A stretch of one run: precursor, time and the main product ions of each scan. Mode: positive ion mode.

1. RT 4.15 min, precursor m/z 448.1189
    103.054 2
    328.107 2
    357.110 3
    368.096 6
    384.105 8
    385.107 4
    402.105 3
    412.093 100
    413.096 31
    414.102 4
    415.117 4
    430.104 52
    431.107 21
    432.110 7
    448.116 10

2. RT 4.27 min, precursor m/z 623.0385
    311.139 6
    331.955 8
    339.133 4
    351.961 6
    393.972 13
    413.976 14
    415.971 11
    452.220 4
    455.989 13
    457.983 5
    475.996 17
    477.991 32
    540.006 94
    541.005 7
    558.019 26
    623.032 100

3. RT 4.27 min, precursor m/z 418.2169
    107.051 9
    120.084 6
    157.013 6
    174.056 5
    177.975 4
    188.074 7
    235.128 9
    249.137 18
    294.139 100
    295.144 27
    296.143 11
    384.063 32
    402.077 7

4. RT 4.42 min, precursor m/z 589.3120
    343.166 100
    344.172 66
    345.176 6
    466.235 6
    467.238 6
    468.251 16
    469.257 7

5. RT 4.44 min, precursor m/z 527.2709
    130.066 52
    131.069 15
    180.104 10
    181.085 6
    255.111 7
    261.123 11
    262.130 8
    273.123 100
    274.126 11
    275.132 6
    399.202 5
    400.232 16

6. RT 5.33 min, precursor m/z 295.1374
    77.039 7
    78.042 3
    79.054 5
    91.055 5
    93.071 4
    95.048 2
    103.054 10
    105.044 3
    107.049 100
    108.053 3
    121.065 64
    122.068 5
    123.081 3
    145.066 10
    147.081 12
    149.057 5
    171.081 3
    172.082 2
    173.059 8
    187.079 5

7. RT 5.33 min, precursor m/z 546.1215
    162.111 6
    331.072 8
    332.069 6
    349.082 9
    350.093 3
    357.050 4
    428.098 4
    455.079 5
    456.084 4
    457.253 4
    464.089 6
    467.089 9
    482.101 4
    484.116 3
    492.085 31
    493.085 8
    510.093 100
    511.098 36
    528.105 93
    529.107 32
    530.105 9
    546.114 34

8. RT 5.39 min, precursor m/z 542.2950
    121.101 4
    161.130 3
    162.113 54
    163.111 5
    331.068 8
    337.255 4
    347.065 3
    349.082 4
    436.097 4
    438.074 4
    456.084 5
    464.088 7
    465.094 3
    466.100 3
    467.087 7
    483.218 5
    492.086 38
    493.084 6
    510.092 100
    511.098 16
    528.103 62
    529.103 13

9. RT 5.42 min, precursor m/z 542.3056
    157.100 5
    162.113 78
    163.114 15
    209.132 5
    303.082 5
    317.224 9
    329.058 4
    331.071 6
    335.234 16
    336.239 9
    353.247 10
    381.187 7
    456.085 4
    464.087 5
    482.095 7
    483.218 5
    490.294 5
    492.081 37
    510.093 100
    511.091 14
    528.105 76
    529.102 12

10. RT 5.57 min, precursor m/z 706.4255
    72.082 10
    84.083 6
    146.060 23
    224.200 17
    225.206 6
    228.105 7
    239.098 6
    274.154 10
    290.151 7
    293.162 5
    310.176 59
    311.182 12
    336.154 12
    397.254 12
    438.196 7
    455.231 46
    644.010 11
    706.417 100

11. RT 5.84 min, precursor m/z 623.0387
    289.943 4
    329.957 4
    331.955 6
    351.965 8
    353.953 4
    393.970 19
    413.978 8
    415.974 13
    455.988 14
    457.982 5
    475.995 16
    477.991 37
    478.984 5
    540.006 94
    541.008 10
    558.017 26
    559.024 4
    623.031 100

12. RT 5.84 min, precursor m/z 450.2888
    95.084 6
    160.076 5
    166.048 4
    221.118 7
    232.132 92
    233.135 16
    250.144 100
    251.145 10

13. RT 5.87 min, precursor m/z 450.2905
    109.105 5
    120.045 6
    232.132 69
    233.139 22
    234.140 12
    250.143 100
    251.147 22
    420.112 5

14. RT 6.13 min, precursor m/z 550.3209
    93.068 6
    132.984 5
    223.102 5
    514.290 5
    532.304 35
    533.301 13
    534.305 5
    550.316 100

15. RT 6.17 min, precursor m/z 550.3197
    412.239 4
    511.108 4
    530.292 19
    531.290 5
    532.307 6
    533.292 5
    548.300 100
    550.313 28

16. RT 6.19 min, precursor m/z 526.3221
    107.086 8
    109.101 10
    121.102 14
    135.116 7
    145.100 42
    147.116 10
    149.131 20
    159.117 8
    199.150 12
    201.162 9
    209.080 11
    211.146 8
    213.166 15
    227.143 7
    227.178 8
    245.150 10
    309.259 100
    310.259 18
    319.243 9
    337.254 33
    355.261 35
    373.272 7

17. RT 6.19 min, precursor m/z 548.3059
    123.043 49
    179.067 42
    197.078 67
    265.109 48
    512.271 46
    513.298 42
    530.296 100

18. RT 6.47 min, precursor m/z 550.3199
    176.033 1
    200.016 1
    255.170 1
    339.268 1
    397.272 1
    492.310 1
    493.316 1
    494.312 1
    514.293 2
    515.309 1
    530.254 1
    532.304 27
    533.306 12
    534.309 3
    535.312 1
    548.266 1
    550.314 100

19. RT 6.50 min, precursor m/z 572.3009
    123.042 8
    137.060 7
    181.079 7
    197.078 5
    215.065 7
    554.291 9
    572.297 100

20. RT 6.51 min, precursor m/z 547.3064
    236.092 13
    339.262 13
    492.302 14
    510.098 14
    532.304 100
    533.304 54

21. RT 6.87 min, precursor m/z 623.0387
    292.926 5
    331.955 10
    351.958 13
    393.970 17
    413.978 10
    415.973 11
    455.990 21
    457.983 6
    475.996 16
    477.989 38
    540.005 99
    541.011 12
    558.019 34
    623.032 100

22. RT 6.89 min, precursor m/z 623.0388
    125.991 3
    289.941 3
    291.941 4
    309.954 4
    311.948 3
    331.955 8
    351.961 6
    353.952 4
    373.968 5
    393.969 21
    395.968 4
    413.976 12
    415.976 11
    455.988 20
    457.988 6
    475.993 23
    477.991 39
    540.006 100
    541.010 10
    542.014 4
    558.019 31
    623.032 91

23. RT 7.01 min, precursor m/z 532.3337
    80.949 5
    81.069 5
    121.100 8
    135.117 4
    136.039 5
    154.053 4
    166.051 7
    179.066 6
    193.083 5
    242.119 9
    243.119 4
    257.139 5
    260.129 6
    271.127 4
    285.170 4
    326.246 4
    345.144 5
    354.244 50
    355.246 13
    372.253 100
    373.258 30
    374.259 4

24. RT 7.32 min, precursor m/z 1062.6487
    151.072 3
    237.106 3
    383.210 3
    685.462 3
    1062.633 100

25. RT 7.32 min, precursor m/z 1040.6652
    123.043 5
    226.950 5
    489.247 5
    603.341 8
    715.423 6
    716.426 10
    814.485 6
    828.497 13
    927.535 7
    928.568 5
    941.587 16
    942.564 5
    943.596 8
    1012.651 5
    1040.651 100

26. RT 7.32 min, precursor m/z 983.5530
    357.157 3
    451.183 3
    983.540 100

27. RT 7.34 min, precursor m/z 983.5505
    158.967 3
    200.950 2
    271.119 3
    281.099 2
    983.541 100

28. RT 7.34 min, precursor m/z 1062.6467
    223.096 6
    226.955 6
    305.166 6
    424.198 5
    1062.634 100

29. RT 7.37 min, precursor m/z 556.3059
    123.039 2
    195.100 2
    221.121 3
    237.110 4
    281.098 3
    299.201 3
    311.147 4
    512.315 14
    513.319 7
    556.301 100

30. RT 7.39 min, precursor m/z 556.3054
    99.042 4
    123.039 7
    138.056 4
    237.113 4
    239.091 4
    253.105 8
    512.315 16
    513.320 8
    530.331 4
    553.283 7
    556.300 100

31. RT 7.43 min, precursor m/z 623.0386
    289.942 5
    291.944 5
    331.957 5
    351.961 5
    373.968 4
    393.972 17
    413.979 11
    415.975 14
    455.988 13
    457.983 4
    475.994 16
    477.990 35
    478.995 5
    540.005 75
    541.007 6
    558.018 30
    623.033 100

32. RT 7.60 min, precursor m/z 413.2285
    80.948 15
    86.097 7
    90.975 7
    97.066 8
    107.086 7
    109.065 10
    109.098 9
    119.087 19
    121.101 7
    123.041 18
    123.080 8
    127.082 7
    132.099 11
    136.038 10
    137.058 7
    149.097 6
    209.077 9
    237.108 12
    339.222 13
    345.239 100
    346.241 17
    357.230 6

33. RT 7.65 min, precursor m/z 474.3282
    104.049 6
    134.059 12
    160.040 29
    178.051 81
    196.061 100
    197.062 12
    345.232 6
    349.177 5

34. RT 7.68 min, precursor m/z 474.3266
    90.979 2
    123.040 4
    132.044 12
    134.058 7
    135.034 4
    153.044 2
    160.040 29
    161.042 5
    178.051 42
    179.054 5
    196.061 100
    197.064 12

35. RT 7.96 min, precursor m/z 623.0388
    289.945 7
    290.926 4
    331.957 7
    333.948 4
    351.963 6
    373.963 5
    393.970 14
    413.976 11
    415.973 12
    416.960 4
    455.988 13
    457.985 5
    475.990 20
    477.990 38
    478.985 5
    540.006 98
    541.012 15
    558.015 24
    602.019 5
    623.033 100

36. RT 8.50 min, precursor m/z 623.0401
    289.944 4
    291.938 4
    309.955 4
    331.954 10
    351.958 6
    353.954 5
    393.971 19
    395.967 5
    413.978 10
    415.972 8
    455.991 14
    457.982 8
    475.995 20
    477.990 30
    540.006 98
    541.010 11
    558.013 29
    602.025 4
    623.031 100

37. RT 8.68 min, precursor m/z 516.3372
    81.070 4
    104.050 8
    106.068 4
    116.050 7
    123.042 7
    123.082 5
    132.047 9
    133.055 5
    134.059 36
    135.063 7
    144.057 9
    160.040 100
    161.040 5
    178.051 73
    179.054 6
    196.060 21
    238.070 52
    239.081 7
    252.876 5
    327.141 6
    352.023 4
    513.498 6

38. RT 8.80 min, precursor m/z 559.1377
    90.977 6
    109.066 5
    123.041 4
    135.082 4
    175.034 4
    193.089 5
    197.078 6
    200.949 4
    221.112 4
    237.107 5
    251.122 4
    293.184 4
    299.061 4
    559.134 100

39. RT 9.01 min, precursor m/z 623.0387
    269.933 6
    289.944 5
    331.952 9
    351.962 5
    353.962 5
    393.969 18
    395.967 6
    413.979 8
    415.971 9
    455.990 13
    457.981 8
    475.998 21
    477.988 34
    478.990 4
    540.005 86
    541.012 14
    558.018 28
    623.033 100

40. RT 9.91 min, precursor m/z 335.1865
    67.055 29
    69.070 92
    79.054 39
    81.070 38
    83.086 100
    85.101 21
    86.060 31
    91.054 28
    93.070 54
    95.086 83
    97.065 60
    97.101 74
    100.075 53
    107.086 72
    109.101 55
    111.080 39
    114.091 24
    121.102 48
    125.095 36
    135.116 39
    139.112 27
    149.133 41

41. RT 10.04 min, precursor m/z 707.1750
    123.041 5
    137.057 3
    158.962 4
    181.085 3
    183.061 4
    191.066 3
    200.954 9
    226.952 6
    242.848 3
    251.090 3
    251.127 3
    267.118 3
    279.081 4
    321.089 4
    337.936 3
    351.177 3
    481.253 4
    703.560 4
    707.167 100

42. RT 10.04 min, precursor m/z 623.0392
    132.986 6
    200.952 8
    209.082 7
    216.922 10
    226.954 14
    287.951 7
    289.947 6
    294.940 6
    331.957 15
    337.161 6
    351.962 16
    352.798 7
    393.971 25
    413.972 11
    457.974 11
    475.996 29
    477.991 53
    540.008 99
    541.001 11
    558.015 26
    620.419 11
    623.033 100

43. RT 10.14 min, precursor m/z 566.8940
    90.976 11
    123.042 17
    158.968 9
    179.067 11
    181.083 7
    197.080 7
    211.093 7
    216.927 8
    225.073 6
    226.953 100
    289.146 6
    294.933 9
    295.156 17
    311.147 6
    333.162 9
    337.138 7
    351.178 8
    362.929 17
    497.224 7
    497.257 10
    564.254 7
    565.294 22

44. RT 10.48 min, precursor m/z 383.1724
    80.947 20
    83.061 35
    90.976 33
    121.063 40
    123.042 100
    125.019 17
    137.057 53
    177.088 18
    179.069 47
    179.105 18
    181.084 23
    184.889 24
    193.085 39
    197.080 21
    209.079 53
    223.093 37
    235.128 18
    237.111 33
    251.127 18
    253.106 17
    323.144 26
    381.189 31

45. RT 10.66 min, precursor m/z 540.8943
    64.979 6
    123.042 14
    158.964 9
    193.083 6
    195.098 7
    197.079 6
    200.952 100
    201.957 6
    216.924 9
    226.951 9
    237.109 9
    251.124 6
    253.141 7
    267.119 5
    277.141 5
    293.137 6
    295.152 12
    336.926 16
    337.159 6
    337.201 6
    538.256 6
    539.276 21

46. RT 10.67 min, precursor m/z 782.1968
    62.983 34
    101.062 36
    121.065 33
    123.041 78
    130.970 36
    181.083 64
    197.072 42
    216.924 58
    223.094 38
    226.951 100
    310.924 51
    311.145 35
    333.116 33
    351.184 98
    362.921 39
    378.916 42
    381.193 36
    395.163 41
    401.184 34
    407.202 34
    420.888 36
    778.569 42

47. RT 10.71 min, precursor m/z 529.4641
    64.977 12
    90.977 30
    123.041 8
    158.964 21
    195.098 5
    197.081 9
    200.949 13
    226.953 18
    228.958 5
    237.148 8
    268.127 6
    283.117 5
    296.156 5
    527.444 17
    529.458 100

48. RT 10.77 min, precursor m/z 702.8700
    137.054 6
    158.964 18
    179.105 7
    181.083 10
    200.949 14
    216.921 7
    226.951 100
    227.960 15
    237.118 6
    251.131 5
    294.932 5
    309.135 7
    325.133 6
    336.927 7
    362.924 34
    381.186 13
    383.212 6
    430.915 7
    671.372 9
    699.551 6
    699.584 8
    700.558 6

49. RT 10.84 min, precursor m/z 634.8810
    123.043 8
    158.963 9
    181.082 6
    193.082 5
    200.953 5
    226.951 100
    251.129 6
    265.101 6
    294.943 14
    295.153 10
    337.170 7
    343.019 5
    351.180 7
    362.926 13
    430.916 20
    519.433 5
    567.295 6
    631.484 7
    631.550 8
    633.170 8
    633.295 6
    633.373 11

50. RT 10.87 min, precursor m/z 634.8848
    82.944 5
    90.976 8
    123.038 7
    137.060 6
    139.037 5
    158.964 31
    175.035 7
    179.107 5
    181.084 6
    193.080 5
    195.102 8
    200.950 13
    226.952 100
    227.955 7
    233.114 7
    235.129 5
    237.112 6
    311.146 10
    333.169 5
    397.184 6
    430.917 6
    631.531 7

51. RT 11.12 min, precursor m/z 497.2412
    90.976 71
    95.013 7
    123.042 15
    137.058 6
    158.964 100
    179.066 9
    179.107 8
    184.888 11
    191.068 7
    209.076 8
    226.951 37
    237.110 7
    249.113 6
    251.157 7
    267.124 7
    274.808 6
    292.805 6
    309.098 6
    309.166 12
    313.122 6
    336.804 9
    408.781 12

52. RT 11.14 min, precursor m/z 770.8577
    123.042 11
    124.047 5
    137.056 7
    158.964 5
    179.071 10
    181.082 5
    200.953 11
    216.923 7
    226.952 100
    228.957 9
    270.979 5
    294.937 7
    336.926 8
    343.178 5
    362.925 30
    381.198 5
    401.949 5
    423.229 5
    430.915 13
    431.919 8
    497.224 5
    767.725 8

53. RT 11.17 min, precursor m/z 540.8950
    64.978 13
    135.002 6
    137.057 11
    158.962 13
    179.070 16
    181.085 8
    200.953 100
    205.044 7
    221.114 7
    222.118 6
    237.113 9
    251.126 9
    256.262 9
    277.142 8
    282.280 18
    293.138 8
    293.175 10
    311.290 10
    325.132 7
    336.927 16
    349.159 8
    539.314 9

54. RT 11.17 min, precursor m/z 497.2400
    83.060 13
    90.977 71
    121.062 6
    123.040 12
    137.057 13
    158.964 100
    164.082 7
    165.052 8
    197.078 10
    199.088 6
    221.116 9
    223.093 9
    226.951 49
    237.114 6
    253.102 7
    265.146 6
    279.163 6
    295.115 6
    295.152 7
    319.786 6
    365.199 6
    495.245 8

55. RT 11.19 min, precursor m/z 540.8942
    90.978 5
    123.041 9
    124.043 4
    132.985 5
    137.060 5
    158.962 4
    181.080 7
    200.952 100
    201.957 6
    209.075 4
    226.951 11
    237.111 8
    251.126 6
    269.137 4
    279.119 4
    295.151 8
    311.145 6
    336.927 26
    337.933 4
    411.193 5
    539.221 6
    539.277 15

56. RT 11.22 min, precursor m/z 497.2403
    90.977 57
    108.055 6
    121.061 13
    123.042 14
    135.040 6
    137.059 6
    153.129 6
    158.964 100
    177.089 6
    179.068 9
    197.078 14
    223.096 12
    226.952 62
    235.129 11
    237.114 17
    267.122 10
    290.158 6
    290.803 6
    293.140 7
    301.193 6
    311.177 7
    495.255 11

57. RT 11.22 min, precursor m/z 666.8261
    137.054 8
    193.080 6
    200.950 24
    211.096 8
    223.095 7
    226.951 100
    237.106 8
    251.088 8
    296.992 6
    311.149 7
    326.899 7
    335.179 8
    336.925 9
    362.925 26
    365.149 8
    381.188 6
    394.890 8
    397.191 10
    430.908 12
    441.208 10
    551.323 8
    663.393 8

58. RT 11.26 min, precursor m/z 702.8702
    90.978 10
    123.039 12
    132.986 4
    158.965 20
    200.952 12
    216.924 7
    226.953 100
    227.955 4
    237.108 4
    252.879 4
    253.102 6
    277.106 4
    281.097 4
    294.942 4
    298.972 4
    362.927 22
    405.178 4
    430.918 8
    671.379 8
    672.387 8
    699.623 6
    700.348 4

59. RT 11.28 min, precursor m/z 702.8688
    90.977 4
    123.042 7
    158.963 10
    179.068 5
    195.092 5
    200.953 7
    211.091 5
    226.951 100
    235.132 4
    251.124 6
    253.113 5
    294.943 6
    327.137 5
    362.925 22
    430.912 14
    637.554 5
    645.377 6
    671.383 16
    672.384 12
    699.652 8
    700.598 4
    701.340 5

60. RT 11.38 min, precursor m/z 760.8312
    83.063 7
    123.043 10
    132.991 11
    137.055 8
    181.084 6
    200.953 10
    216.923 31
    226.951 100
    237.105 9
    261.075 7
    267.120 8
    281.137 6
    284.910 7
    336.924 19
    352.897 25
    354.898 8
    362.924 19
    367.178 6
    420.884 20
    430.916 7
    556.873 6
    758.651 10

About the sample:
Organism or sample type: Homo sapiens
Mass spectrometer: maXis
Study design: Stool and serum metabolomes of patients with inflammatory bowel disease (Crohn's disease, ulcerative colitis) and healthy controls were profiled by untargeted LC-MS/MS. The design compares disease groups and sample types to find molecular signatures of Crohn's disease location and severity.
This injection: material: feces; clinical group: ulcerative colitis
Study: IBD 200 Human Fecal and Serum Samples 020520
